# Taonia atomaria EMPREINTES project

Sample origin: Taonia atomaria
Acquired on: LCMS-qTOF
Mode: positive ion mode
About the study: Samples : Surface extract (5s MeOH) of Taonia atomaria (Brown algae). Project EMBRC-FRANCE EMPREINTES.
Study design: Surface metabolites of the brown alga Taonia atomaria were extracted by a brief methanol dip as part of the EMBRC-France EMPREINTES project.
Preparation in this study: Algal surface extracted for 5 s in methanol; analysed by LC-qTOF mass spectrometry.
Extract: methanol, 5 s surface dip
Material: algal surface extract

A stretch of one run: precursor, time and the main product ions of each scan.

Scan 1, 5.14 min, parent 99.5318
[
55.030|15
56.942|54
58.043|11
59.028|34
60.024|100
97.008|26
]

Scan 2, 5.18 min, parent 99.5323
[
55.030|17
56.942|46
57.022|3
59.028|58
60.024|100
61.009|5
69.021|6
72.069|3
79.010|3
92.984|9
97.007|19
]

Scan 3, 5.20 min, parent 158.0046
[
55.029|4
56.942|100
58.043|38
60.024|4
67.039|4
72.976|5
74.965|6
78.989|5
81.063|4
84.955|8
85.060|9
95.086|4
97.008|61
97.992|13
99.045|4
102.129|8
105.041|4
106.995|21
113.041|11
116.006|5
116.981|13
122.047|7
125.009|48
134.019|11
135.057|4
138.999|6
143.020|3
148.028|3
]

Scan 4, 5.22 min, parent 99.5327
[
56.942|68
59.028|52
60.024|100
71.036|5
78.988|3
80.967|7
97.008|25
]

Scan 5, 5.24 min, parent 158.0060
[
56.942|100
57.047|10
58.043|48
60.024|5
74.965|4
78.989|4
81.064|4
84.955|6
85.060|3
92.984|5
95.085|6
97.008|60
97.992|13
102.131|6
104.034|4
105.041|4
106.995|18
113.040|12
114.049|3
116.007|4
116.981|14
122.048|10
123.123|4
125.009|34
134.020|12
139.000|7
143.021|4
]

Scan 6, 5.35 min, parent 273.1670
[
84.954|3
105.036|10
138.999|4
149.026|3
167.038|2
184.979|3
190.953|4
193.015|10
194.963|3
198.938|7
208.963|7
210.958|3
211.025|16
212.971|4
216.948|8
224.934|4
226.052|5
226.971|8
229.035|37
230.038|3
231.000|6
231.088|3
234.958|38
235.176|3
251.112|2
252.966|19
271.154|14
273.170|100
]

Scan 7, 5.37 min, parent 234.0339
[
57.046|18
84.955|18
97.008|28
105.037|21
106.995|47
116.981|18
125.009|44
130.015|14
139.991|21
147.032|19
148.027|12
150.023|16
158.012|36
165.024|19
166.967|12
167.986|22
168.983|31
175.029|12
176.022|68
179.116|18
184.979|37
191.004|13
193.037|13
194.975|64
209.014|30
212.971|100
217.073|13
229.035|26
]

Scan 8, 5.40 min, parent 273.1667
[
84.955|4
97.007|2
105.036|8
139.000|2
149.026|2
177.079|2
184.979|2
185.048|2
190.954|2
192.950|2
193.015|6
198.938|4
208.963|4
210.958|3
211.026|13
212.971|3
216.948|8
222.068|2
224.933|3
226.973|6
228.967|5
229.036|27
230.999|2
234.958|26
252.968|11
257.971|2
271.155|10
273.170|100
]

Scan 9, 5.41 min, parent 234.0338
[
57.047|36
84.955|26
97.007|31
105.036|16
105.965|23
106.995|66
107.962|22
116.982|26
125.009|83
139.990|31
145.025|19
150.023|17
153.007|21
158.012|55
164.995|16
165.026|30
167.986|35
168.983|59
176.023|66
179.115|21
184.978|55
194.976|62
208.970|18
209.013|36
211.025|17
212.972|100
229.035|54
230.982|19
]

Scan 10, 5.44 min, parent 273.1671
[
84.955|2
105.036|6
125.103|1
146.969|1
149.026|1
177.080|1
185.048|1
190.953|2
192.949|1
193.016|5
198.939|3
207.062|1
208.963|3
210.959|2
211.025|10
212.974|2
216.948|5
222.067|1
224.935|2
226.973|4
229.035|24
230.039|2
231.000|3
232.979|1
234.957|16
252.967|9
271.155|8
273.170|100
]

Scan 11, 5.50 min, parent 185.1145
[
56.941|3
60.938|3
84.955|100
97.969|11
98.985|4
102.973|12
108.962|5
113.968|3
120.987|13
125.993|11
131.982|7
134.068|3
139.000|76
141.966|3
144.006|5
154.084|9
157.011|8
159.978|3
162.017|21
174.994|10
]

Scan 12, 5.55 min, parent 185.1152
[
84.955|100
97.969|9
98.985|4
102.972|10
108.962|4
113.968|6
120.987|19
125.992|10
126.975|6
131.982|11
138.999|77
141.967|3
144.005|6
154.084|5
157.011|8
159.978|4
162.016|22
174.994|9
]

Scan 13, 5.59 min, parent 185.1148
[
56.919|4
60.938|3
84.955|100
97.970|11
98.986|6
102.972|14
108.962|6
113.969|5
120.987|20
125.993|10
126.976|6
131.981|10
134.068|4
138.999|90
144.005|7
154.083|5
157.011|8
162.017|23
174.994|7
]

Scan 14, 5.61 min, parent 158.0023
[
55.029|4
56.942|100
58.043|41
60.024|5
69.057|4
74.965|4
81.063|5
84.955|6
91.051|4
95.085|7
97.008|67
97.992|7
100.030|4
102.130|6
105.041|6
106.995|21
111.001|4
113.040|17
115.023|4
116.007|5
120.029|5
122.047|8
123.123|6
125.009|47
126.051|6
134.020|12
138.999|4
143.048|4
]

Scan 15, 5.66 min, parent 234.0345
[
57.047|33
81.064|17
91.052|22
97.008|32
101.062|16
105.036|28
106.995|83
116.980|35
125.009|86
139.000|17
139.990|18
150.023|21
150.972|19
153.006|16
158.011|47
165.025|33
167.985|44
168.983|50
171.037|21
176.022|61
181.048|22
184.978|69
193.036|33
194.974|76
209.013|54
211.025|26
212.972|100
229.034|54
]

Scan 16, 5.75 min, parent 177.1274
[
56.942|4
59.028|4
62.984|6
72.975|4
78.989|29
88.978|4
97.008|100
106.995|78
116.981|42
125.009|44
130.015|5
134.994|3
148.027|7
153.006|4
]

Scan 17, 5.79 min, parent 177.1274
[
56.942|4
59.028|7
62.984|6
72.975|4
78.989|31
88.978|3
97.008|100
106.995|78
116.981|41
125.009|44
130.015|5
134.995|3
148.027|7
153.006|3
]

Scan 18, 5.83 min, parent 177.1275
[
56.942|4
59.028|9
62.984|6
72.975|5
78.989|27
88.978|4
97.008|100
106.995|82
116.982|43
125.009|46
130.015|5
131.093|3
134.994|3
148.027|7
153.006|4
162.113|3
]

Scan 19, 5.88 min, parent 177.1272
[
56.942|4
59.028|11
62.984|5
72.975|4
78.989|31
88.978|4
97.008|100
106.995|81
116.981|41
125.009|44
130.015|5
131.093|4
134.994|4
148.027|7
153.006|4
]

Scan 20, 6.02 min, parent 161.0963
[
56.942|5
60.938|5
84.955|58
91.052|12
97.029|4
97.993|4
102.972|8
105.072|18
106.037|6
114.048|6
118.042|15
120.030|4
120.986|13
122.025|3
131.092|5
133.072|100
134.076|8
138.999|54
140.038|5
157.011|6
]

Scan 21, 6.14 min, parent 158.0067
[
56.942|100
57.047|13
58.043|83
60.024|4
72.976|6
78.989|6
81.063|6
85.061|9
95.084|5
97.008|54
97.991|9
99.046|5
102.129|12
104.032|4
105.041|8
106.995|22
108.961|4
113.040|20
114.048|6
116.981|15
120.029|7
122.047|10
123.123|13
125.009|43
131.093|4
134.019|8
138.999|4
143.020|5
]

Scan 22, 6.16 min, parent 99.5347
[
56.942|84
57.045|5
59.028|42
60.024|100
95.016|5
97.009|7
]

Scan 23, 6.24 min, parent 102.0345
[
44.997|4
55.029|4
59.028|27
60.024|100
60.060|8
61.009|6
61.029|5
97.008|6
100.077|12
]

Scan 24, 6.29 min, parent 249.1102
[
84.955|13
105.037|7
130.015|8
138.971|7
145.017|5
148.027|16
156.983|8
161.012|6
161.104|5
162.017|6
163.028|9
166.968|20
167.038|7
174.994|21
179.022|10
181.018|5
184.978|100
185.978|6
186.974|20
193.016|7
201.042|6
202.988|17
204.984|9
207.993|5
209.013|6
211.025|13
226.052|16
229.035|28
]

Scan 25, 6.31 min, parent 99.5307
[
55.029|8
56.942|73
60.024|100
70.052|3
80.966|3
92.984|4
97.008|11
]

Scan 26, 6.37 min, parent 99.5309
[
55.030|12
56.942|42
58.007|6
59.028|37
60.024|100
97.008|10
]

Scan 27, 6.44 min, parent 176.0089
[
62.984|5
72.975|4
78.989|26
88.978|4
97.008|100
106.995|77
116.981|43
125.009|48
130.015|5
134.994|3
148.027|9
153.007|5
]

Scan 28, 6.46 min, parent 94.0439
[
53.012|100
55.030|16
56.942|50
67.039|38
77.029|25
81.026|22
91.050|7
]

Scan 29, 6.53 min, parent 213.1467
[
57.047|3
69.056|3
84.955|100
88.011|10
88.950|5
95.085|4
102.972|12
120.986|13
122.025|16
125.993|17
128.958|5
131.070|5
131.938|8
132.011|36
139.000|73
140.075|4
142.992|5
144.006|8
146.970|5
150.023|75
157.011|5
158.087|15
159.085|4
162.017|25
167.092|17
167.960|7
168.091|3
172.179|4
]

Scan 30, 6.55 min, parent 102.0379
[
44.998|6
55.030|3
56.942|6
58.043|19
59.028|30
60.024|100
61.021|8
69.020|6
74.087|5
88.020|4
97.008|8
100.077|21
]

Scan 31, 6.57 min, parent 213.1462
[
56.942|5
69.057|4
84.955|100
88.010|9
88.949|8
99.004|4
102.972|13
104.011|5
120.986|16
122.025|17
125.009|4
125.992|11
128.958|5
131.938|7
132.011|38
138.999|65
140.075|6
144.005|9
146.970|7
149.081|3
149.950|7
150.023|83
157.011|7
158.087|12
162.016|23
167.092|18
167.961|6
173.039|3
]

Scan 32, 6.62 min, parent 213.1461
[
84.955|100
88.011|8
99.004|4
102.972|10
104.011|7
109.105|4
120.986|12
122.025|24
125.993|15
128.958|5
131.069|5
131.938|5
132.011|38
138.999|62
140.075|4
142.993|4
144.005|10
146.970|7
149.081|5
149.949|4
150.023|77
157.011|4
158.086|15
161.106|4
162.016|20
167.092|19
168.092|4
172.179|4
]

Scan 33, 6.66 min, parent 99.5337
[
55.029|4
56.942|39
58.007|4
59.028|26
60.024|100
97.007|7
]

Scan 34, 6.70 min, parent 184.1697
[
55.030|16
57.047|13
60.938|8
69.056|18
81.063|9
83.080|12
84.955|100
90.945|6
97.064|5
97.969|19
98.985|23
102.973|10
108.962|12
112.975|6
113.968|9
120.987|17
125.992|8
126.976|9
130.989|21
131.981|18
137.064|8
138.999|77
140.959|12
144.005|9
144.148|13
157.011|9
162.015|13
174.993|6
]

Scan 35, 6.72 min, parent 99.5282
[
56.942|34
59.028|26
60.024|100
]

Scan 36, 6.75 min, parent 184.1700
[
46.031|9
55.029|15
56.942|5
57.047|16
60.938|7
69.056|12
81.063|6
83.079|9
84.955|100
94.960|7
97.969|14
98.985|21
102.972|13
108.961|7
113.968|6
116.972|7
120.987|13
125.993|6
126.976|11
130.989|19
131.982|19
137.063|6
139.000|88
140.959|11
144.006|7
150.967|6
157.011|8
162.017|21
]

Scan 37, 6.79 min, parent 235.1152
[
55.030|5
57.047|7
76.997|30
81.063|16
91.052|100
95.015|49
106.995|7
113.031|22
117.075|49
125.008|5
132.010|5
148.027|4
150.022|8
157.111|3
158.011|11
159.125|4
165.044|5
166.966|4
167.030|4
168.985|10
174.994|5
176.023|10
184.979|8
193.037|5
194.974|12
212.971|20
214.979|4
217.110|4
]

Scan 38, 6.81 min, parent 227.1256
[
55.910|9
84.955|15
91.052|6
105.938|7
114.960|4
123.952|7
128.958|9
138.972|11
144.005|8
145.938|9
146.970|13
153.964|5
154.973|4
156.983|10
162.018|5
163.949|14
164.060|5
166.968|19
173.065|6
174.994|24
180.027|8
181.960|26
184.178|19
184.978|100
185.979|6
186.974|11
202.988|13
204.983|4
]

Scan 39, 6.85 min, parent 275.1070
[
81.062|5
84.955|6
138.999|5
183.921|5
189.054|6
190.954|6
192.948|9
193.037|6
194.962|6
198.938|15
207.061|11
208.963|10
210.959|7
211.027|10
212.971|12
213.930|16
216.948|26
224.937|6
225.071|6
226.973|14
229.035|24
234.957|100
235.175|16
235.958|11
252.967|47
253.967|6
257.972|7
273.170|47
]

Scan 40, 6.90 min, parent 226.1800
[
55.910|10
84.955|20
97.969|11
105.938|6
113.968|6
123.951|6
128.958|11
131.982|8
139.000|12
141.967|10
144.005|7
145.938|9
146.970|12
153.965|9
154.973|6
156.983|10
159.978|12
162.017|8
163.949|16
166.968|18
174.994|24
180.027|10
181.960|25
184.179|9
184.978|100
185.978|6
186.975|11
202.988|14
]

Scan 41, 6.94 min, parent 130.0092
[
57.047|7
60.025|5
68.980|7
77.991|9
87.000|67
88.020|10
95.011|12
96.009|100
97.029|20
99.015|5
104.011|3
105.017|17
106.018|6
108.961|5
113.968|32
122.025|14
126.976|4
]

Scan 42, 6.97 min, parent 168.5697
[
78.990|26
84.955|23
86.014|12
88.978|22
93.019|4
97.008|100
102.015|6
102.992|3
111.999|7
114.049|6
116.993|3
120.029|24
121.006|9
122.025|4
125.009|12
127.129|6
128.958|10
130.015|41
138.999|18
146.970|11
148.027|60
]

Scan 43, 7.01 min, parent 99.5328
[
55.029|6
56.942|50
58.007|6
59.028|28
60.024|100
74.965|4
83.080|3
97.007|3
]

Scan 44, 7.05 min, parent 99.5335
[
56.941|39
59.028|37
60.024|100
97.007|3
]

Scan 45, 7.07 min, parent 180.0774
[
56.942|100
59.028|6
74.965|5
97.008|3
97.992|17
98.985|4
116.006|8
122.025|6
130.989|4
134.020|20
148.971|4
150.023|4
152.031|3
]

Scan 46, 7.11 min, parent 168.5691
[
56.942|3
78.989|30
84.955|23
86.014|11
88.979|21
97.008|100
102.015|5
102.991|5
105.041|3
111.998|7
114.048|3
120.029|28
121.006|6
122.025|3
125.009|12
127.130|7
128.958|10
130.015|37
139.000|21
146.969|12
148.027|67
162.017|4
]

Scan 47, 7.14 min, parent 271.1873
[
57.047|5
84.955|3
95.084|5
97.101|3
105.037|3
109.104|3
128.957|2
146.969|2
148.028|3
174.994|4
180.027|5
183.184|4
186.974|5
190.953|4
201.056|3
205.072|2
208.963|5
212.972|2
223.081|2
226.971|6
230.998|2
233.103|2
240.238|52
241.241|9
248.128|4
251.113|8
254.252|5
271.191|100
]

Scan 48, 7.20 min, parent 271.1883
[
57.047|6
69.057|7
81.064|5
84.955|7
91.052|5
97.065|5
128.958|5
130.015|9
146.969|5
148.026|13
157.070|5
162.016|5
174.994|6
184.979|5
186.975|13
190.954|6
205.072|6
208.963|14
212.973|9
223.082|6
226.973|20
230.999|7
240.238|64
241.240|11
248.129|10
251.111|26
254.254|7
271.191|100
]

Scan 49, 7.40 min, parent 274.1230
[
55.029|3
57.047|7
84.955|4
97.101|6
125.103|4
127.118|5
157.070|4
192.949|4
198.940|5
207.064|3
208.962|5
209.069|3
211.026|5
212.972|4
215.093|15
216.949|6
223.084|4
226.973|5
229.036|11
233.103|22
234.958|27
235.177|3
248.129|13
249.132|5
251.112|100
252.115|11
252.967|16
]

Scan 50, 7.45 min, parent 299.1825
[
91.051|8
139.058|10
148.064|13
157.070|76
158.071|6
169.061|11
177.059|12
178.066|67
179.063|5
186.063|33
190.960|5
203.133|9
215.093|15
226.972|6
231.088|4
232.933|5
233.103|20
236.956|10
240.238|39
241.072|5
250.943|9
251.112|100
254.965|10
258.123|13
274.127|6
277.096|6
295.104|7
299.184|51
]

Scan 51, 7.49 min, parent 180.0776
[
56.942|100
59.028|5
74.965|7
88.009|3
97.992|30
98.985|4
116.007|14
116.976|4
126.051|4
126.975|4
134.020|33
139.026|4
139.081|4
139.993|4
140.960|6
148.971|7
150.024|7
152.032|5
157.070|8
]
